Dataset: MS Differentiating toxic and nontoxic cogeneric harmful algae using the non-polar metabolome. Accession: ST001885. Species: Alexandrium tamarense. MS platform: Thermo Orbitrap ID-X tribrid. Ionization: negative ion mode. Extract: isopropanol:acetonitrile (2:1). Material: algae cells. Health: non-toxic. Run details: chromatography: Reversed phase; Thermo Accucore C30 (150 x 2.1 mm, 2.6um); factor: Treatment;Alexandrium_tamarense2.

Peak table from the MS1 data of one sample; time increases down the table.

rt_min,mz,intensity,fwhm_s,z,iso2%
4.23,495.443,5.2e5,9,1,-
4.23,535.474,4.7e5,6,1,-
4.23,771.518,2.9e5,4,1,-
4.23,601.468,2.7e5,5,1,-
4.23,758.579,2.4e5,6,1,-
4.23,743.532,2.2e5,4,1,-
4.23,853.563,1.9e5,4,-,-
4.23,425.400,1.7e5,6,-,-
4.23,908.611,1.7e5,4,1,-
4.23,505.427,1.5e5,4,-,-
4.23,593.515,1.4e5,19,-,-
4.24,657.473,4.0e5,4,1,-
4.24,495.454,3.2e5,5,1,-
4.24,734.467,2.8e5,5,1,-
4.24,767.532,2.8e5,5,1,-
4.24,779.604,2.3e5,4,1,-
4.24,846.610,2.1e5,4,1,-
4.24,271.171,1.9e5,3,-,-
4.24,553.428,1.7e5,9,1,-
4.24,815.641,1.6e5,7,-,-
4.25,697.460,7.5e5,4,1,34
4.25,945.577,7.2e5,5,1,-
4.25,631.458,5.0e5,4,-,-
4.25,969.524,3.1e5,4,1,-
4.25,649.468,1.6e5,4,1,-
4.25,724.479,1.4e5,4,1,-
4.25,1189.903,1.4e5,6,1,-
4.26,832.616,8.7e5,4,1,13
4.26,623.536,7.0e5,5,1,-
4.26,787.514,5.9e5,4,-,-
4.26,674.468,5.3e5,6,-,-
4.26,821.467,3.9e5,6,1,18
4.26,465.432,2.9e5,4,1,-
4.26,1293.950,1.8e5,4,1,64
4.26,841.599,1.7e5,6,1,-
4.26,977.492,1.6e5,4,1,-
4.26,992.540,1.4e5,4,1,-
4.26,828.621,1.4e5,4,1,-
4.26,1398.976,1.4e5,5,-,-
4.28,563.540,8.0e5,5,1,-
